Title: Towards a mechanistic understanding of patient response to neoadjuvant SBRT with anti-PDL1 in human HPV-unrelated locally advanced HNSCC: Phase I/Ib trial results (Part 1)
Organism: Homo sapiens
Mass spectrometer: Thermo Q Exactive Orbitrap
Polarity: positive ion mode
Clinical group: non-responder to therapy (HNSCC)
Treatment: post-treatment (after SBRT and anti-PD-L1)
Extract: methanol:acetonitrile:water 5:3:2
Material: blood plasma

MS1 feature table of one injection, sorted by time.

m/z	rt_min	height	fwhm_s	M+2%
83.041	3.03	2.0e4	2	-
85.061	3.03	1.2e4	2	-
134.045	3.04	1.3e4	6	-
178.080	3.04	1.1e4	7	-
70.041	3.04	1.1e4	7	-
124.076	3.04	1.0e4	4	-
99.069	3.04	1.0e4	4	-
136.076	3.04	1.2e4	2	-
166.086	3.04	1.2e4	10	-
167.930	3.04	9.8e3	3	-
145.097	3.04	9.0e3	4	-
229.119	3.05	1.1e4	4	-
189.101	3.05	9.3e3	4	-
244.190	3.06	3.3e4	3	-
152.071	3.06	1.7e4	5	-
181.145	3.06	1.3e4	7	-
151.087	3.06	1.2e4	7	-
228.196	3.07	5.8e4	2	-
103.087	3.07	2.2e4	10	-
550.627	3.07	2.0e4	4	-
209.153	3.07	1.9e4	2	-
154.134	3.07	1.8e4	2	-
805.553	3.07	1.5e4	7	-
770.564	3.07	1.5e4	2	-
99.044	3.07	1.5e4	4	-
338.341	3.07	1.4e4	3	-
227.154	3.07	1.4e4	6	-
180.124	3.07	1.3e4	3	-
160.097	3.07	1.2e4	9	-
253.216	3.07	1.0e4	4	-
146.117	3.08	2.9e4	3	-
100.087	3.08	1.6e4	6	-
704.577	3.08	1.5e4	5	-
231.135	3.08	1.1e4	5	-
127.106	3.08	2.1e4	2	-
94.041	3.08	1.9e4	4	-
134.045	3.08	1.5e4	4	-
555.175	3.08	1.4e4	7	-
142.134	3.08	1.3e4	7	-
796.580	3.08	1.3e4	2	-
178.991	3.08	1.2e4	5	-
112.063	3.09	1.5e5	6	-
153.077	3.09	4.7e4	13	-
85.068	3.09	2.8e4	12	-
82.042	3.09	2.7e4	5	-
159.113	3.09	2.4e4	7	-
184.957	3.09	2.2e4	6	-
180.113	3.09	1.9e4	5	-
106.053	3.09	1.9e4	5	-
109.102	3.09	1.8e4	15	-
160.080	3.09	1.8e4	6	-
164.094	3.09	1.7e4	15	-
166.080	3.09	1.6e4	3	-
132.066	3.09	1.6e4	12	-
178.097	3.09	1.5e4	3	-
72.058	3.09	1.5e4	6	-
465.128	3.09	1.5e4	10	-
239.104	3.09	1.4e4	6	-
151.069	3.09	1.2e4	2	-
85.061	3.09	1.2e4	5	-
156.065	3.09	1.1e4	14	-
82.638	3.10	3.0e4	4	-
356.069	3.10	1.4e4	6	-
110.080	3.10	1.2e4	7	-
99.069	3.11	1.3e4	3	-
233.138	3.12	1.5e4	3	-
129.046	3.12	1.3e4	4	-
131.082	3.12	1.2e5	42	-
628.194	3.12	9.0e4	4	-
113.060	3.12	5.9e4	6	-
99.044	3.12	1.6e4	12	-
69.071	3.12	1.3e4	4	-
107.061	3.13	1.7e5	8	-
97.053	3.13	3.9e4	5	-
178.080	3.13	2.1e4	6	-
230.103	3.13	2.0e4	6	-
168.065	3.13	1.5e4	10	-
100.053	3.13	1.5e4	12	-
155.056	3.13	1.5e4	6	-
142.110	3.13	1.4e4	13	-
102.068	3.13	1.3e4	6	-
140.126	3.13	1.2e4	5	-
612.168	3.13	1.2e4	3	-
155.106	3.13	1.2e4	4	-
83.041	3.13	2.8e4	5	-
138.995	3.13	1.8e4	9	-
135.075	3.13	1.3e4	10	-
629.194	3.14	7.1e4	3	-
807.569	3.14	1.3e4	3	-
154.093	3.15	1.4e4	4	-
114.079	3.16	1.4e4	10	-
76.059	3.17	1.7e4	9	-
595.156	3.17	1.7e4	13	-
208.083	3.17	1.4e4	5	-
794.564	3.17	1.4e4	2	-
281.051	3.17	1.7e4	25	-
465.128	3.17	1.7e4	2	-
281.247	3.17	1.6e4	8	-
164.118	3.17	1.4e4	4	-
83.040	3.18	4.3e4	4	-
